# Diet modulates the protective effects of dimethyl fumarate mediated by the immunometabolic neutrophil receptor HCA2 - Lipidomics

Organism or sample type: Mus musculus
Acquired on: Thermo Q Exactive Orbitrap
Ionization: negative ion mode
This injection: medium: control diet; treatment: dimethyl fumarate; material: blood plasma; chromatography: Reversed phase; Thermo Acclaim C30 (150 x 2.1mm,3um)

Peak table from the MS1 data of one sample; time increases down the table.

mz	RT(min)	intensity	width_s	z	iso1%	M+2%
507.349	4.36	5.2e4	8	-	-	-
507.316	4.36	4.9e4	7	1	38	-
1194.268	4.36	4.4e4	14	-	-	-
464.316	4.39	6.7e5	9	1	25	-
494.363	4.39	5.4e5	10	1	26	5
650.367	4.39	4.6e5	10	1	31	7
554.384	4.39	4.2e5	12	1	31	5
718.355	4.39	3.2e5	10	1	34	8
297.280	4.39	2.4e5	12	1	22	-
786.343	4.39	2.3e5	10	1	37	9
463.290	4.39	2.0e5	9	1	25	-
481.300	4.39	1.9e5	10	1	32	10
854.331	4.39	1.6e5	12	1	37	10
922.318	4.39	1.5e5	12	1	32	10
990.306	4.39	1.2e5	12	1	44	12
1058.294	4.39	8.3e4	12	1	44	-
1126.280	4.39	6.1e4	12	1	48	-
622.372	4.39	5.0e4	12	1	37	-
1255.734	4.39	5.0e4	8	-	-	-
532.303	4.39	4.8e4	9	-	-	-
1119.761	4.39	4.8e4	7	1	58	-
1187.749	4.39	4.6e4	7	1	69	-
776.314	4.39	4.4e4	10	1	22	-
1323.721	4.39	4.4e4	8	1	61	-
844.301	4.39	4.3e4	10	1	33	-
640.338	4.39	4.2e4	10	1	37	-
708.327	4.39	4.1e4	12	1	30	-
690.360	4.39	4.1e4	10	-	-	-
626.405	4.39	4.0e4	10	1	33	-
572.351	4.39	3.9e4	12	1	40	-
981.133	4.42	1.9e5	9	1	62	33
727.136	4.42	1.2e5	9	1	54	64
313.079	4.42	9.8e4	9	1	20	-
754.155	4.42	9.4e4	10	1	59	45
737.165	4.42	9.3e4	7	1	49	36
781.191	4.42	7.7e4	5	1	55	45
971.104	4.42	7.4e4	9	1	48	64
998.122	4.42	7.1e4	9	1	59	-
485.070	4.42	6.5e4	10	-	-	-
297.048	4.42	6.4e4	9	-	-	-
552.332	4.42	5.4e4	9	1	24	-
467.375	4.42	4.5e4	9	-	-	-
805.153	4.42	3.9e4	7	1	59	-
1045.676	4.44	1.3e5	10	1	58	-
524.337	4.44	8.3e4	10	-	-	-
466.332	4.48	3.1e5	10	1	26	-
494.327	4.48	9.8e4	10	1	21	-
565.450	4.48	4.9e4	17	1	41	-
776.518	4.51	1.4e5	10	1	49	18
722.465	4.51	7.2e4	11	1	38	-
511.348	4.53	3.8e4	10	1	35	-
569.304	4.56	5.9e4	14	1	40	-
452.280	4.58	5.1e4	9	-	-	-
670.449	4.58	4.7e4	9	1	39	-
591.466	4.61	4.1e5	10	1	41	-
423.329	4.61	1.3e5	9	1	32	-
613.448	4.61	1.2e5	10	1	35	-
477.306	4.66	7.1e5	11	1	33	4
703.509	4.66	4.0e4	10	1	35	-
485.340	4.66	3.8e4	8	1	35	-
655.425	4.68	6.6e5	8	1	44	13
463.291	4.68	5.7e5	8	1	29	-
1165.689	4.68	2.8e5	8	1	71	32
967.576	4.68	1.9e5	8	1	58	40
929.584	4.68	1.1e5	10	1	57	-
545.294	4.68	7.2e4	11	1	33	-
531.278	4.68	7.0e4	10	1	35	-
665.358	4.68	4.9e4	22	1	46	-
737.421	4.68	4.6e4	7	1	54	-
459.197	4.68	4.1e4	8	-	-	-
1027.665	4.70	2.9e5	10	1	68	22
588.900	4.70	2.2e5	14	1	9	-
931.598	4.70	1.1e5	10	1	47	-
656.888	4.70	1.1e5	21	1	12	-
323.221	4.70	1.1e5	9	1	23	-
994.595	4.70	8.5e4	9	1	68	23
533.457	4.70	7.9e4	7	-	-	-
871.577	4.70	7.8e4	10	1	69	25
340.212	4.70	7.8e4	8	-	-	-
751.923	4.70	6.7e4	14	-	-	-
452.924	4.70	6.3e4	19	-	-	-
578.871	4.70	5.6e4	19	-	-	-
1095.653	4.70	5.4e4	8	1	53	-
255.234	4.70	5.3e4	10	-	-	-
977.605	4.70	5.1e4	8	1	64	-
670.904	4.70	4.9e4	20	-	-	-
819.911	4.70	4.3e4	13	-	-	-
799.136	4.70	4.1e4	7	-	-	-
731.149	4.70	4.0e4	7	-	-	-
867.124	4.70	3.9e4	7	-	-	-
355.159	4.75	3.3e5	7	1	21	-
547.959	4.75	1.2e5	96	1	16	-
602.916	4.75	8.6e4	14	1	12	-
615.947	4.75	8.1e4	23	1	20	-
534.928	4.75	7.6e4	14	-	-	-
683.935	4.75	7.4e4	15	1	19	-
528.350	4.77	2.4e5	8	1	30	-
441.089	4.77	1.8e5	20	1	32	-
293.177	4.77	1.6e5	12	1	19	-
515.332	4.77	9.3e4	13	1	36	-
